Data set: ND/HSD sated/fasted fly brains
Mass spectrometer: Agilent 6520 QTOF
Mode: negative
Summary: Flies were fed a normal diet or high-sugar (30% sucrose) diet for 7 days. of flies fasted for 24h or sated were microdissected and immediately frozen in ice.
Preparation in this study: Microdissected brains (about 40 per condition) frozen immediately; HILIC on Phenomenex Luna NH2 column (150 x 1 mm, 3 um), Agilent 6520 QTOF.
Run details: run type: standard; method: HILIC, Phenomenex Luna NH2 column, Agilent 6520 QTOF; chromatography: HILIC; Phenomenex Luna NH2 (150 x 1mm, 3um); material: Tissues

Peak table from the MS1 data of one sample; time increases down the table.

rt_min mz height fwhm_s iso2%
24.30 366.886 1.0e3 5 -
24.31 956.975 1.2e3 94 -
24.31 252.921 7.1e2 6 -
24.31 283.262 5.3e2 9 -
24.33 152.931 8.7e2 16 -
24.33 997.015 5.6e2 12 -
24.35 275.883 8.0e2 23 -
24.35 195.906 6.1e2 22 -
24.36 212.915 1.3e3 15 -
24.36 248.971 8.4e2 51 -
24.36 968.002 8.2e2 33 -
24.36 553.811 7.9e2 11 -
24.36 249.021 5.8e2 13 -
24.38 348.859 7.0e2 18 -
24.38 211.919 6.8e2 24 -
24.41 254.902 5.5e2 9 -
24.41 638.033 5.2e2 26 -
24.43 435.084 5.6e2 13 -
24.45 457.830 1.1e3 73 -
24.45 330.846 9.1e2 29 -
24.45 383.056 8.1e2 10 -
24.45 595.775 7.3e2 14 -
24.45 276.880 7.0e2 13 -
24.45 373.865 6.8e2 24 -
24.45 479.977 5.9e2 9 -
24.45 767.109 5.5e2 40 -
24.45 412.535 5.3e2 12 -
24.46 150.939 1.2e3 44 -
24.46 233.059 7.9e2 30 -
24.46 209.933 6.5e2 30 -
24.46 365.889 6.3e2 17 -
24.46 807.989 6.1e2 37 -
24.46 1031.972 5.3e2 9 -
24.48 416.871 1.0e3 17 -
24.48 442.868 8.2e2 18 -
24.48 269.007 5.8e2 15 -
24.50 270.929 1.3e3 7 -
24.50 175.956 7.2e2 30 -
24.50 958.972 5.3e2 27 -
24.50 1031.983 5.3e2 14 -
24.51 477.845 6.7e2 9 -
24.51 415.862 6.2e2 8 -
24.51 596.789 6.0e2 8 -
24.53 613.782 6.2e2 15 -
24.53 706.992 5.9e2 5 -
24.55 252.923 7.8e2 30 -
24.55 176.928 5.5e2 12 -
24.56 734.766 5.3e2 9 -
24.58 272.880 1.2e3 44 -
24.58 630.782 7.4e2 31 -
24.58 401.530 5.3e2 17 -
24.58 654.750 5.3e2 10 -
24.60 416.873 9.2e2 26 -
24.60 283.265 8.9e2 26 -
24.60 235.923 8.9e2 21 -
24.60 290.910 5.1e2 15 -
24.61 212.914 1.1e3 7 -
24.61 551.774 7.5e2 21 -
24.61 211.917 7.4e2 20 -
24.61 596.774 6.8e2 17 -
24.61 374.855 6.1e2 25 -
24.63 595.778 7.8e2 38 -
24.63 408.876 7.6e2 9 -
24.63 508.810 6.0e2 16 -
24.63 339.894 5.4e2 27 -
24.65 350.853 6.1e2 19 -
24.66 492.800 1.4e3 204 -
24.66 259.019 6.0e2 7 -
24.66 318.510 5.6e2 29 -
24.68 212.917 1.1e3 14 -
24.68 312.984 7.6e2 5 -
24.70 374.861 8.1e2 12 -
24.71 440.869 6.6e2 6 -
24.71 174.057 6.0e2 6 -
24.71 373.864 5.9e2 7 -
24.71 1062.020 5.6e2 68 -
24.75 168.964 1.2e3 15 -
24.75 477.836 6.8e2 22 -
24.75 195.035 6.5e2 19 -
24.75 708.776 5.8e2 29 -
24.76 257.925 1.2e3 36 -
24.76 314.900 7.4e2 12 -
24.76 332.880 5.5e2 8 -
24.78 330.906 1.1e3 16 -
24.78 413.871 8.7e2 15 -
24.78 629.739 5.3e2 5 -
24.80 455.833 7.4e2 40 -
24.80 167.025 6.8e2 21 -
24.81 442.866 1.1e3 104 -
24.81 209.068 6.3e2 11 -
24.81 115.076 5.6e2 10 -
24.83 330.847 1.4e3 31 -
24.83 366.887 1.4e3 40 -
24.83 155.061 1.2e3 203 -
24.83 276.880 7.8e2 50 -
24.83 390.864 6.6e2 18 -
24.85 177.041 6.3e2 7 -
24.85 254.906 6.1e2 8 -
24.86 285.048 1.1e3 69 -
24.86 554.810 7.5e2 15 -
24.86 365.888 6.9e2 18 -
24.86 313.900 5.3e2 8 -
24.88 508.808 7.3e2 7 -
24.88 175.959 6.0e2 11 -
24.88 657.785 5.3e2 16 -
24.90 1031.983 6.3e2 24 -
24.90 494.939 6.2e2 58 -
24.90 374.858 6.1e2 9 -
24.91 440.876 6.1e2 8 -
24.93 477.840 7.1e2 36 -
24.95 174.058 5.6e2 7 -
24.96 312.983 1.0e3 11 -
24.96 275.879 8.4e2 44 -
24.98 613.787 6.6e2 31 -
24.98 254.904 6.5e2 11 -
25.00 253.020 1.2e3 69 -
25.00 553.817 7.5e2 43 -
25.00 373.867 6.6e2 10 -
25.01 209.932 7.0e2 22 -
25.01 184.986 6.4e2 42 -
25.01 318.507 5.5e2 7 -
25.03 270.931 1.0e3 24 -
25.03 629.746 5.4e2 14 -
25.05 193.051 7.0e2 15 -
25.05 177.039 5.8e2 10 -
25.05 656.787 5.6e2 6 -
25.05 362.049 5.5e2 6 -
25.06 167.025 6.7e2 26 -
25.08 260.917 6.5e2 9 -
25.08 330.995 6.1e2 22 -
25.08 348.864 5.8e2 5 -
25.10 1034.991 1.0e3 110 -
25.10 338.988 8.9e2 10 -
25.11 413.874 1.0e3 16 -
25.11 272.884 8.9e2 8 -
25.11 403.560 8.5e2 6 -
25.11 143.108 7.4e2 10 -
25.11 554.811 6.3e2 28 -
25.11 174.059 6.2e2 6 -
25.13 254.911 5.9e2 16 -
25.13 252.925 5.7e2 12 -
25.15 233.061 7.7e2 16 -
25.15 271.881 7.2e2 15 -
25.15 348.857 6.1e2 4 -
25.16 275.019 1.2e3 4 -
25.16 248.973 7.1e2 13 -
25.16 208.073 6.9e2 7 -
25.16 983.993 6.9e2 21 -
25.16 408.824 6.5e2 20 -
25.18 194.937 1.3e3 34 -
25.18 440.871 6.9e2 50 -
25.18 374.855 6.9e2 13 -
25.18 614.787 5.1e2 21 -
25.21 248.870 7.4e2 10 -
25.21 117.002 5.8e2 7 -
25.21 175.957 5.7e2 9 -
25.21 415.819 5.1e2 11 -
25.23 553.812 7.9e2 75 -
25.23 794.009 6.3e2 10 -
25.23 390.859 6.1e2 13 -
25.23 708.774 5.8e2 53 -
25.23 508.809 5.5e2 5 -
25.23 296.886 5.4e2 12 -
25.25 285.096 9.1e2 73 -
25.25 348.864 7.4e2 7 -
25.25 313.899 7.3e2 29 -
25.26 373.864 7.8e2 46 -
25.26 177.041 7.1e2 23 -
25.26 690.761 5.3e2 22 -
25.28 382.550 6.7e2 13 -
25.28 260.921 5.7e2 12 -
25.28 630.784 5.5e2 6 -
25.28 967.995 5.1e2 7 -
25.30 399.862 6.0e2 31 -
25.30 306.076 5.7e2 15 -
25.30 330.996 5.1e2 21 -
25.31 551.776 8.6e2 22 -
25.33 312.981 1.1e3 27 -
25.33 168.961 9.9e2 13 -
25.33 408.878 5.5e2 10 -
25.35 293.042 5.1e2 6 -
25.35 116.999 5.1e2 12 -
25.36 330.845 9.6e2 19 -
25.36 193.051 7.0e2 8 -
25.36 345.008 6.5e2 11 -
25.36 175.952 6.4e2 10 -
25.38 508.812 7.5e2 53 -
25.38 120.034 5.9e2 15 -
25.38 252.925 5.1e2 13 -
25.40 209.934 7.7e2 35 -
25.41 272.881 1.3e3 36 -
25.41 270.929 1.2e3 7 -
25.43 518.847 9.7e2 48 -
25.43 272.885 9.2e2 9 -
25.43 706.992 6.6e2 15 -
25.45 338.987 9.0e2 28 -
25.45 314.890 7.3e2 11 -
25.45 248.970 7.1e2 9 -
25.45 260.917 5.6e2 5 -
25.45 537.808 5.4e2 28 -
25.45 656.793 5.1e2 45 -
25.46 254.907 5.6e2 20 -
25.48 289.910 7.7e2 65 -
25.48 165.135 7.5e2 55 -
25.50 235.921 6.6e2 47 -
25.51 275.017 1.3e3 42 -
25.51 150.938 1.1e3 48 -
25.51 348.865 6.3e2 8 -
25.51 477.836 5.6e2 28 -
25.53 296.886 5.8e2 23 -
25.53 134.935 5.3e2 17 -
25.55 345.012 6.0e2 24 -
25.56 233.058 8.5e2 12 -
25.58 482.961 6.7e2 16 -
25.60 330.900 1.1e3 43 -
25.60 285.052 1.1e3 16 -
25.60 312.984 9.1e2 19 -
25.60 595.778 8.5e2 49 -
25.60 612.779 8.1e2 10 -
25.60 252.918 6.7e2 8 -
25.61 259.920 1.2e3 43 -
25.61 415.872 8.8e2 70 -
25.61 193.050 5.3e2 12 -
25.63 374.857 8.0e2 55 -
25.63 348.858 7.0e2 26 -
25.63 596.783 6.8e2 28 -
25.63 444.863 5.4e2 45 -
25.63 613.784 5.4e2 20 -
25.65 314.891 6.6e2 8 -
25.65 690.752 5.8e2 11 -
25.66 175.957 6.2e2 24 -
25.68 672.747 8.1e2 75 -
25.68 537.807 6.0e2 12 -
25.70 794.009 5.1e2 12 -
25.71 143.108 8.2e2 20 -
25.71 152.933 7.1e2 23 -
25.71 249.022 6.6e2 23 -
25.73 252.921 6.1e2 27 -
25.73 365.893 5.3e2 6 -
25.76 235.925 6.6e2 7 -
25.76 535.081 6.5e2 13 -
25.78 517.846 5.1e2 5 -
25.80 330.905 1.1e3 9 -
25.81 257.927 1.2e3 5 -
25.81 253.022 9.2e2 17 -
25.83 330.848 1.2e3 28 -
25.83 141.015 5.2e2 39 -
25.85 440.876 7.8e2 5 -
25.85 193.051 6.0e2 8 -
25.85 293.043 5.1e2 15 -
25.86 413.872 9.3e2 22 -
25.86 629.746 6.0e2 25 -
25.88 285.099 8.6e2 14 -
25.88 171.139 7.5e2 54 -
25.88 338.984 7.4e2 19 -
25.88 167.024 5.7e2 8 -
25.90 248.872 6.4e2 18 -
25.90 350.855 5.7e2 16 -
25.91 348.860 8.4e2 45 -
25.91 314.891 7.9e2 39 -
25.91 313.897 6.6e2 14 -
25.91 807.988 6.3e2 61 -
25.91 268.898 5.3e2 7 -
25.91 614.787 5.3e2 8 -
25.93 365.888 6.4e2 30 -
25.93 289.906 6.3e2 14 -
25.93 306.077 5.6e2 12 -
25.95 116.962 1.1e3 103 -
25.95 215.914 5.2e2 31 -
25.96 968.001 7.5e2 82 -
25.96 248.969 6.3e2 11 -
25.96 209.065 5.6e2 8 -
25.98 150.939 1.1e3 56 -
25.98 296.889 5.2e2 18 -
25.98 235.923 5.0e2 9 -
26.00 194.903 1.3e3 12 -
26.00 554.814 6.6e2 48 -
26.01 596.775 6.7e2 19 -
26.01 209.933 6.4e2 23 -
26.01 254.907 6.3e2 19 -
26.01 117.003 6.1e2 10 -
26.01 318.512 5.1e2 5 -
26.05 212.911 1.2e3 11 -
26.05 628.745 1.2e3 189 -
26.05 457.832 1.1e3 32 -
26.05 390.867 8.2e2 21 -
26.05 654.739 5.8e2 6 -
26.06 271.882 6.7e2 20 -
26.06 656.788 6.3e2 28 -
26.08 330.899 1.1e3 13 -
26.08 330.848 1.1e3 16 -
26.08 252.921 7.6e2 4 -
26.08 285.094 7.4e2 16 -
26.08 338.989 6.9e2 7 -
26.08 120.036 5.3e2 6 -
26.10 551.782 9.7e2 18 -
26.10 174.055 7.8e2 9 -
26.10 442.870 7.5e2 9 -
26.10 248.969 6.5e2 8 -
26.10 193.052 6.1e2 11 -
26.11 168.963 7.4e2 16 -
26.11 630.779 6.4e2 10 -
26.13 408.824 6.7e2 39 -
26.13 433.832 5.0e2 38 -
26.15 167.023 6.0e2 9 -
26.15 211.920 5.6e2 60 -
26.18 209.066 5.7e2 8 -
26.20 1034.990 9.8e2 51 -
26.21 152.931 8.2e2 47 -
26.21 174.059 6.7e2 8 -
26.23 612.786 1.2e3 171 -
26.23 287.909 1.0e3 8 -
26.23 276.878 9.6e2 69 -
26.23 596.778 6.8e2 14 -
26.25 212.915 1.1e3 12 -
26.25 197.040 9.8e2 28 -
26.25 313.898 7.4e2 17 -
26.25 215.914 6.9e2 14 -
26.26 235.924 7.2e2 6 -
26.26 440.871 6.9e2 16 -
26.26 195.035 6.2e2 18 -
26.26 707.000 5.5e2 14 -
26.28 518.845 9.4e2 18 -
26.28 318.892 8.3e2 9 -
26.28 614.783 5.7e2 31 -
26.28 352.996 5.6e2 10 -
26.30 175.958 7.2e2 22 -
26.30 593.779 5.4e2 27 -
26.31 259.922 1.2e3 46 -
26.31 458.830 1.1e3 50 -
26.31 545.944 8.8e2 18 -
26.31 260.918 6.6e2 12 -
26.31 581.897 6.4e2 9 -
26.31 271.879 5.8e2 18 -
26.31 339.896 5.6e2 18 -
26.31 78.960 5.5e2 19 -
26.33 477.839 9.4e2 26 -
26.33 521.004 9.1e2 20 -
26.33 638.778 7.2e2 14 -
26.33 672.756 6.7e2 7 -
26.33 362.050 5.1e2 20 -
26.33 468.847 5.0e2 8 -
26.35 415.876 1.2e3 17 -
26.35 346.057 9.4e2 13 -
26.35 440.873 8.8e2 39 -
26.35 372.967 8.8e2 8 -
26.35 354.964 8.3e2 8 -
26.35 554.818 8.2e2 8 -
26.35 343.998 8.2e2 15 -
26.35 516.797 8.1e2 24 -
26.35 656.796 8.1e2 14 -
26.35 967.991 7.4e2 6 -
26.35 581.907 6.3e2 11 -
26.35 734.765 6.2e2 23 -
26.35 795.888 5.3e2 10 -
26.36 330.902 1.2e3 36 -
26.36 413.873 1.2e3 29 -
26.36 455.835 1.1e3 21 -
26.36 638.784 8.7e2 19 -
26.36 199.000 8.3e2 17 -
26.36 656.786 8.1e2 13 -
26.36 408.874 7.8e2 19 -
26.36 661.943 7.7e2 14 -
26.36 690.762 5.6e2 35 -
26.36 643.929 5.2e2 18 -
26.36 120.036 5.2e2 8 -
26.36 450.830 5.1e2 19 -
26.38 578.817 1.4e3 28 37
26.38 158.926 1.3e3 14 -
26.38 415.871 1.3e3 48 -
26.38 318.888 1.1e3 134 -
26.38 448.004 1.0e3 15 -
26.38 390.866 9.7e2 27 -
26.38 399.862 8.0e2 40 -
26.38 613.783 7.1e2 34 -
26.38 500.838 6.7e2 13 -
26.38 721.911 5.5e2 8 -
26.40 252.924 1.2e3 17 -
26.40 544.944 1.0e3 17 -
26.40 603.911 1.0e3 18 -
26.40 440.879 7.2e2 9 -
26.40 611.790 5.7e2 7 -
26.40 116.926 5.6e2 6 -
26.41 257.925 1.4e3 100 -
26.41 408.014 7.3e2 9 -
26.41 352.992 6.4e2 7 -
26.41 587.934 5.9e2 20 -
26.43 533.812 1.4e3 37 -
26.43 408.881 8.4e2 15 -
26.43 672.743 7.3e2 24 -
26.43 141.016 5.8e2 9 -
26.45 96.970 5.8e2 12 -
26.46 295.889 1.2e3 61 -
26.46 212.918 1.1e3 7 -
26.46 235.919 7.2e2 30 -
26.46 605.996 5.5e2 24 -
26.48 260.920 6.4e2 24 -
26.50 338.984 9.0e2 22 -
26.50 184.989 5.2e2 7 -
26.51 212.913 1.1e3 11 -
